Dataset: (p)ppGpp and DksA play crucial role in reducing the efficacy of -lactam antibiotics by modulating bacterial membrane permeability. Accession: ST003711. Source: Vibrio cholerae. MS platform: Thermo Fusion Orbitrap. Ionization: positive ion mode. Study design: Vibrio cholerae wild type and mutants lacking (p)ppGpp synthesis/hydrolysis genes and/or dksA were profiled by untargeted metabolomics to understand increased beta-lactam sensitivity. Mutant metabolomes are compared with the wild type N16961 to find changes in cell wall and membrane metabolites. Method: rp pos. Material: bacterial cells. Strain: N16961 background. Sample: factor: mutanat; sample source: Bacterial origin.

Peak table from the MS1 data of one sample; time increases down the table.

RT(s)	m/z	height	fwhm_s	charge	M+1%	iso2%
681	696.3667	1.7e4	23	-	-	-
681	686.7038	1.6e4	23	-	-	-
681	480.5503	1.6e4	25	-	-	-
681	467.2768	1.6e4	7	-	-	-
681	385.1785	9.6e3	14	-	-	-
681	995.0050	7.7e3	18	-	-	-
681	719.4658	7.0e3	16	-	-	-
681	834.6146	6.5e3	9	-	-	-
683	378.3348	2.7e4	7	-	-	-
683	690.6808	1.9e4	20	-	-	-
683	410.4721	1.7e4	9	-	-	-
683	689.3934	9.5e3	23	-	-	-
683	285.2214	8.0e3	19	-	-	-
685	702.4923	3.2e4	23	1	22	-
685	498.4883	2.6e4	11	-	-	-
685	749.5155	2.3e4	27	-	-	-
685	357.7404	2.1e4	25	2	62	-
685	676.4929	2.0e4	20	-	-	-
685	356.3159	1.7e4	7	-	-	-
685	690.3023	1.7e4	19	-	-	-
685	689.4028	1.3e4	11	-	-	-
685	374.2188	1.0e4	27	-	-	-
685	691.2823	1.0e4	12	-	-	-
685	750.7335	7.1e3	27	-	-	-
685	371.7193	5.5e3	16	-	-	-
685	744.4258	5.4e3	11	-	-	-
687	690.7340	3.4e4	16	1	38	-
687	368.4252	2.0e4	23	-	-	-
687	172.7505	1.5e4	20	-	-	-
687	379.3545	1.4e4	7	-	-	-
687	790.4308	1.2e4	23	1	53	-
687	434.3242	7.7e3	7	-	-	-
687	481.5542	7.1e3	11	-	-	-
689	494.3242	4.2e4	5	-	-	-
689	717.9670	3.4e4	23	1	51	-
689	706.5002	2.8e4	18	1	41	-
689	689.4477	1.4e4	14	-	-	-
689	691.6804	8.8e3	20	-	-	-
689	372.2185	8.7e3	14	-	-	-
689	172.7530	8.2e3	14	-	-	-
689	464.8462	6.5e3	12	-	-	-
689	721.9660	6.2e3	14	-	-	-
689	395.7487	5.8e3	11	-	-	-
689	374.7147	5.7e3	14	-	-	-
690	763.5937	1.2e4	19	1	52	-
690	102.0995	1.1e4	82	-	-	-
690	735.5658	6.9e3	12	-	-	-
690	135.1169	5.9e3	12	-	-	-
692	336.3262	3.7e4	9	-	-	-
692	366.7271	1.8e4	27	-	-	-
692	427.3033	8.1e3	9	-	-	-
692	851.5762	7.3e3	20	-	-	-
692	97.1013	5.9e3	9	-	-	-
694	690.2876	2.9e4	18	-	-	-
694	758.4801	9.5e3	41	1	75	-
696	702.9936	2.0e4	23	-	-	-
696	728.4646	1.9e4	41	1	51	-
696	275.2370	1.6e4	21	-	-	-
696	344.2619	1.1e4	30	-	-	-
696	775.4632	9.2e3	44	-	-	-
696	733.5573	6.0e3	20	-	-	-
697	228.2322	4.1e4	7	-	-	-
697	293.1789	2.7e4	5	-	-	-
697	504.8507	2.7e4	11	-	-	-
697	403.7378	2.2e4	28	-	-	-
697	704.4864	1.8e4	14	-	-	-
697	468.4777	1.2e4	9	-	-	-
697	473.3367	1.1e4	30	-	-	-
697	447.3467	8.7e3	23	-	-	-
697	341.3052	7.8e3	7	-	-	-
697	766.5552	6.7e3	11	-	-	-
699	724.9766	4.1e4	21	2	80	-
699	547.4585	2.3e4	7	-	-	-
699	552.4134	1.8e4	7	-	-	-
699	382.3317	1.4e4	9	-	-	-
699	665.5333	1.3e4	21	-	-	-
699	259.0664	1.1e4	108	-	-	-
699	127.1118	8.7e3	14	-	-	-
699	195.1744	5.9e3	29	-	-	-
701	730.4754	1.6e4	20	2	74	-
701	565.5672	1.3e4	41	-	-	-
701	723.9699	1.2e4	37	-	-	-
701	421.3290	1.0e4	14	-	-	-
701	539.4015	9.4e3	14	-	-	-
701	716.9876	7.8e3	16	-	-	-
701	798.4246	6.6e3	18	-	-	-
703	715.0007	2.4e4	18	-	-	-
703	475.2367	2.0e4	9	-	-	-
703	287.2370	1.9e4	11	-	-	-
703	774.5272	1.9e4	25	-	-	-
703	662.4755	1.8e4	28	-	-	-
703	552.3532	1.7e4	9	-	-	-
703	615.4957	1.6e4	21	-	-	-
703	429.2401	1.5e4	11	-	-	-
703	399.3469	1.3e4	16	-	-	-
703	134.0380	1.0e4	53	-	-	-
703	660.5767	9.1e3	21	-	-	-
703	732.5551	8.4e3	30	-	-	-
703	349.1809	8.3e3	23	-	-	-
703	729.9971	7.8e3	14	-	-	-
703	163.0390	7.4e3	66	-	-	-
705	774.4584	2.8e4	32	-	-	-
705	672.5262	2.5e4	9	-	-	-
705	633.4551	2.3e4	11	-	-	-
705	472.8350	1.8e4	32	-	-	-
705	734.4712	1.7e4	32	-	-	-
705	677.4808	1.7e4	11	-	-	-
705	721.6475	1.4e4	14	3	72	-
705	730.4993	1.2e4	21	-	-	-
705	611.4725	1.1e4	7	-	-	-
705	882.5697	8.2e3	16	-	-	-
705	737.4785	7.6e3	11	-	-	-
706	589.4285	3.7e4	11	1	35	-
706	628.4991	3.2e4	11	-	-	-
706	385.7245	3.1e4	21	2	45	-
706	340.3574	2.9e4	12	-	-	-
706	702.5071	2.7e4	21	-	-	-
706	523.4203	2.3e4	11	-	-	-
706	678.5070	2.2e4	20	1	42	-
706	379.7349	1.8e4	20	2	43	-
706	663.4546	1.7e4	25	1	55	-
706	152.9693	1.6e4	165	-	-	-
706	567.4466	1.5e4	9	-	-	-
706	727.5069	1.3e4	14	2	142	-
706	578.5229	1.1e4	25	-	-	-
706	589.5192	1.0e4	16	-	-	-
706	199.0941	1.0e4	37	-	-	-
706	371.2503	8.6e3	16	-	-	-
706	726.4834	8.3e3	16	-	-	-
706	477.2930	7.2e3	11	-	-	-
706	685.4355	5.5e3	14	-	-	-
708	479.3943	3.0e4	11	1	32	-
708	408.3683	2.6e4	9	-	-	-
708	391.3418	2.5e4	9	-	-	-
708	435.3680	2.4e4	9	-	-	-
708	369.2975	2.2e4	9	-	-	-
708	750.9926	1.7e4	14	2	121	-
708	673.4809	1.5e4	21	-	-	-
708	711.4524	1.4e4	12	-	-	-
708	103.0067	1.4e4	12	-	-	-
708	553.3688	1.1e4	32	-	-	-
708	775.4203	1.0e4	16	-	-	-
708	370.7481	9.9e3	21	-	-	-
708	749.5330	9.2e3	25	-	-	-
708	406.7069	8.5e3	21	-	-	-
708	775.5313	8.1e3	21	-	-	-
708	816.4472	7.0e3	9	-	-	-
708	663.4796	6.6e3	23	-	-	-
708	379.2819	6.4e3	16	-	-	-
708	407.3327	6.2e3	18	-	-	-
710	800.4747	3.9e4	18	1	44	-
710	754.4788	3.2e4	18	1	40	-
710	757.4324	2.0e4	21	1	47	-
710	168.9803	1.8e4	84	-	-	-
710	710.4724	1.6e4	20	-	-	-
710	415.1826	1.2e4	21	-	-	-
710	759.9502	9.2e3	14	-	-	-
710	736.9776	9.1e3	16	-	-	-
710	81.0171	6.5e3	20	-	-	-
712	485.8428	2.1e4	20	2	81	-
712	422.2041	1.9e4	20	2	36	-
712	130.9650	1.5e4	21	-	-	-
712	416.7455	1.5e4	18	-	-	-
712	772.9582	1.2e4	12	-	-	-
712	824.4426	1.0e4	14	-	-	-
712	118.9902	8.1e3	30	-	-	-
712	607.4699	7.6e3	9	-	-	-
713	760.4857	3.1e4	20	1	46	-
713	125.9863	2.8e4	39	-	-	-
713	790.4465	2.5e4	16	1	79	27
713	805.4538	2.5e4	20	1	40	-
713	817.4662	2.1e4	16	1	43	-
713	134.9587	1.8e4	200	-	-	-
713	419.7147	1.7e4	14	-	-	-
713	138.9894	1.1e4	34	-	-	-
713	351.7228	1.1e4	25	-	-	-
713	764.4305	1.1e4	21	-	-	-
713	827.4373	1.0e4	14	1	84	-
713	784.4976	1.0e4	16	-	-	-
713	379.2483	9.3e3	21	-	-	-
713	121.9886	8.1e3	16	-	-	-
713	429.1983	6.0e3	12	-	-	-
713	822.4571	5.6e3	7	-	-	-
715	791.4809	1.3e4	12	-	-	-
715	219.0540	1.0e4	25	-	-	-
715	103.0067	1.0e4	9	-	-	-
715	194.9999	8.9e3	25	-	-	-
715	107.0017	8.7e3	18	-	-	-
715	357.1472	7.0e3	18	-	-	-
717	765.4653	3.2e4	20	1	48	-
717	176.9744	1.7e4	30	-	-	-
717	345.1949	1.5e4	46	-	-	-
717	143.9969	1.3e4	34	-	-	-
717	823.4823	8.8e3	12	-	-	-
717	401.1671	7.7e3	20	-	-	-
717	789.4762	7.5e3	14	-	-	-
717	478.3681	6.7e3	9	-	-	-
719	88.9911	2.9e4	35	-	-	-
719	120.9788	2.5e4	46	-	-	-
719	255.0588	2.3e4	37	-	-	-
719	393.2976	2.3e4	21	-	-	-
719	277.0959	1.3e4	36	-	-	-
719	153.0051	1.2e4	39	-	-	-
719	166.0023	1.0e4	27	-	-	-
719	524.3713	1.0e4	14	-	-	-
719	317.1273	9.3e3	25	-	-	-
719	656.8266	8.7e3	21	-	-	-
719	269.2110	8.1e3	73	-	-	-
719	813.4307	8.1e3	9	-	-	-
719	136.9542	6.8e3	28	-	-	-
721	142.9494	3.4e4	36	-	-	-
721	162.9736	3.3e4	30	-	-	-
721	144.9809	2.4e4	37	-	-	-
721	642.7436	1.7e4	18	2	79	-
721	153.0071	1.5e4	35	-	-	-
721	105.0398	1.4e4	68	-	-	-
721	180.9842	1.4e4	32	-	-	-
721	151.0452	1.3e4	96	-	-	-
721	71.9520	1.3e4	39	-	-	-
721	158.0125	1.1e4	50	-	-	-
721	88.9527	9.6e3	28	-	-	-
721	669.3325	9.4e3	18	2	82	-
721	872.5411	9.1e3	30	-	-	-
721	482.3243	8.5e3	14	-	-	-
721	236.9151	6.1e3	9	-	-	-
721	197.0178	6.1e3	25	-	-	-
721	151.9867	5.7e3	35	-	-	-
722	301.1411	3.9e4	80	1	18	-
722	172.9787	3.8e4	30	-	-	-
722	144.9482	3.0e4	27	-	-	-
722	359.2106	2.4e4	30	-	-	-
722	177.0071	2.0e4	34	-	-	-
722	160.9599	1.7e4	37	-	-	-
722	167.0227	1.5e4	34	-	-	-
722	162.9588	1.4e4	27	-	-	-
722	136.0043	1.2e4	30	-	-	-
722	234.0972	9.9e3	73	-	-	-
722	137.0295	8.0e3	37	-	-	-
722	175.0359	6.7e3	71	-	-	-
722	152.9472	6.4e3	18	-	-	-
722	203.0591	6.3e3	28	-	-	-
722	165.0888	6.1e3	30	-	-	-
722	131.0016	6.0e3	16	-	-	-
722	144.1020	5.8e3	20	-	-	-
722	142.0350	5.5e3	44	-	-	-
722	271.0328	5.5e3	27	-	-	-
722	198.0438	5.4e3	18	-	-	-
722	212.0529	4.9e3	30	-	-	-
724	184.0580	3.5e4	32	-	-	-
724	103.9782	3.2e4	46	-	-	-
724	148.9758	3.1e4	30	-	-	-
724	158.9631	2.8e4	36	-	-	-
724	157.0836	2.6e4	74	-	-	-
724	70.9806	2.1e4	41	-	-	-
724	130.9653	1.7e4	59	-	-	-
724	656.3247	9.9e3	23	-	-	-
724	131.9614	9.6e3	39	-	-	-
724	121.0174	9.1e3	30	-	-	-
724	257.1359	8.3e3	62	-	-	-
724	154.9647	8.1e3	18	-	-	-
724	192.0085	7.4e3	55	-	-	-
724	181.0020	7.2e3	32	-	-	-
724	263.9340	7.0e3	28	-	-	-
724	217.8671	6.8e3	18	-	-	-
724	246.9439	6.3e3	27	-	-	-
724	281.9446	6.1e3	21	-	-	-
724	241.2044	5.8e3	12	-	-	-
724	325.1353	5.8e3	35	-	-	-
724	295.2245	5.1e3	16	-	-	-
726	313.2140	2.0e4	43	-	-	-
726	140.0319	1.1e4	41	-	-	-
726	183.1015	9.2e3	20	-	-	-
726	133.9762	8.3e3	21	-	-	-
726	239.0890	5.9e3	41	-	-	-
726	173.0785	5.9e3	67	-	-	-
726	271.1306	5.4e3	25	-	-	-
726	99.0918	4.2e3	20	-	-	-
728	240.1651	1.4e4	50	-	-	-
728	616.2878	9.1e3	16	-	-	-
728	118.9820	8.7e3	41	-	-	-
728	341.2664	7.3e3	71	-	-	-
728	120.0268	6.3e3	16	-	-	-
728	319.1419	6.2e3	34	-	-	-
728	147.0139	4.3e3	21	-	-	-
728	186.1182	3.9e3	16	-	-	-
728	317.1152	3.7e3	14	-	-	-
729	174.9756	2.1e4	34	-	-	-
729	120.0198	1.2e4	73	-	-	-
729	256.1600	1.2e4	64	-	-	-
729	141.0908	8.4e3	25	-	-	-
729	253.2159	6.5e3	21	-	-	-
729	169.9373	5.8e3	16	-	-	-
729	171.1015	5.1e3	21	-	-	-
729	179.1043	4.8e3	21	-	-	-
729	449.3602	4.5e3	34	-	-	-
729	200.0320	4.3e3	14	-	-	-
731	129.0303	2.1e4	41	-	-	-
731	107.9669	2.0e4	57	-	-	-
731	285.1911	1.7e4	73	-	-	-
731	80.9480	1.1e4	34	-	-	-
731	217.0384	7.4e3	28	-	-	-
731	302.3054	7.2e3	28	-	-	-
731	318.1589	7.0e3	37	-	-	-
731	227.8959	4.6e3	18	-	-	-
733	123.9408	5.4e3	21	-	-	-
733	80.0247	3.9e3	14	-	-	-
735	141.0139	3.1e4	43	-	-	-
735	299.1983	1.3e4	50	-	-	-
735	277.2651	1.1e4	55	-	-	-
735	256.0792	5.9e3	28	-	-	-
735	244.8862	5.5e3	28	-	-	-
735	306.2429	4.7e3	89	-	-	-
735	315.1567	4.3e3	18	-	-	-
735	195.0992	4.1e3	19	-	-	-
737	187.0014	4.3e3	19	-	-	-
737	303.2018	3.3e3	9	-	-	-
738	167.1067	1.0e4	60	-	-	-
738	169.0859	4.5e3	44	-	-	-
738	172.1413	4.0e3	11	-	-	-
738	273.2060	3.4e3	12	-	-	-
740	441.2977	3.2e4	64	1	30	-
740	255.1721	2.3e4	50	-	-	-
740	123.0033	1.8e4	34	-	-	-
740	113.0190	1.1e4	44	-	-	-
740	577.9668	8.4e3	28	-	-	-
740	237.1824	7.9e3	50	-	-	-
740	219.0276	7.6e3	34	-	-	-
740	457.2716	5.8e3	41	-	-	-
740	116.0166	4.6e3	89	-	-	-
740	151.0740	4.5e3	23	-	-	-
740	263.1981	4.5e3	11	-	-	-
740	377.2629	3.2e3	14	-	-	-
742	205.0119	1.6e4	37	-	-	-
742	255.1357	7.0e3	41	-	-	-
742	313.1987	6.7e3	60	-	-	-
742	241.2048	6.7e3	19	-	-	-
742	81.0530	5.0e3	23	-	-	-
742	118.0945	4.9e3	75	-	-	-
742	549.0782	4.5e3	21	-	-	-
742	225.1851	4.4e3	18	-	-	-
742	138.0541	3.6e3	21	-	-	-
742	137.0577	3.6e3	11	-	-	-
742	292.2201	3.4e3	25	-	-	-
742	194.1468	3.4e3	9	-	-	-
742	209.1153	3.1e3	11	-	-	-
744	148.9758	2.2e4	14	-	-	-
744	72.0809	5.8e3	91	-	-	-
744	235.1905	4.4e3	18	-	-	-
744	193.1222	3.5e3	19	-	-	-
745	164.9775	4.9e3	62	-	-	-
745	175.9885	4.5e3	16	-	-	-
745	203.1067	4.4e3	28	-	-	-
745	205.1224	4.3e3	18	-	-	-
745	233.0768	4.1e3	14	-	-	-
745	173.9615	4.1e3	12	-	-	-
747	118.9791	4.2e4	76	-	-	-
747	216.1288	4.8e3	48	-	-	-
749	159.9822	1.2e4	55	-	-	-
749	325.1776	7.7e3	48	-	-	-
749	251.2007	5.4e3	44	-	-	-
749	236.2091	5.0e3	35	-	-	-
749	257.2111	4.2e3	14	-	-	-
749	220.1778	3.0e3	23	-	-	-
751	478.1463	1.0e4	69	-	-	-
751	141.0909	9.1e3	23	-	-	-
751	479.1433	7.1e3	75	-	-	-
751	128.1071	5.1e3	53	-	-	-
751	154.9557	4.2e3	57	-	-	-
751	219.0540	4.1e3	9	-	-	-
751	206.0668	3.9e3	64	-	-	-
751	185.0800	3.3e3	12	-	-	-
751	219.2107	3.1e3	14	-	-	-
752	217.0319	1.2e4	50	-	-	-
752	168.0080	7.9e3	60	-	-	-
752	171.1015	6.6e3	28	-	-	-
752	411.0209	6.4e3	46	-	-	-
752	268.9217	4.3e3	34	-	-	-
752	164.1363	4.0e3	19	-	-	-
752	159.9692	3.8e3	25	-	-	-
752	251.2370	3.6e3	30	-	-	-
754	165.0910	1.1e4	35	-	-	-
754	213.0006	8.4e3	51	-	-	-
754	165.1274	3.9e3	19	-	-	-
754	83.0217	3.3e3	20	-	-	-
756	139.0546	1.0e4	35	-	-	-
756	143.0703	6.1e3	43	-	-	-
756	70.0653	4.8e3	37	-	-	-
756	280.0967	4.7e3	11	-	-	-
756	279.2724	3.9e3	39	-	-	-
756	192.9444	3.7e3	14	-	-	-
756	145.0496	3.2e3	12	-	-	-
758	241.2048	6.1e3	12	-	-	-
758	126.0423	5.8e3	59	-	-	-
758	345.2218	4.8e3	27	-	-	-
758	139.1393	3.5e3	14	-	-	-
758	617.1978	3.2e3	19	-	-	-
760	135.0233	2.1e4	64	-	-	-
760	149.9974	1.1e4	60	-	-	-
760	227.1642	4.3e3	32	-	-	-
760	243.1956	4.1e3	28	-	-	-
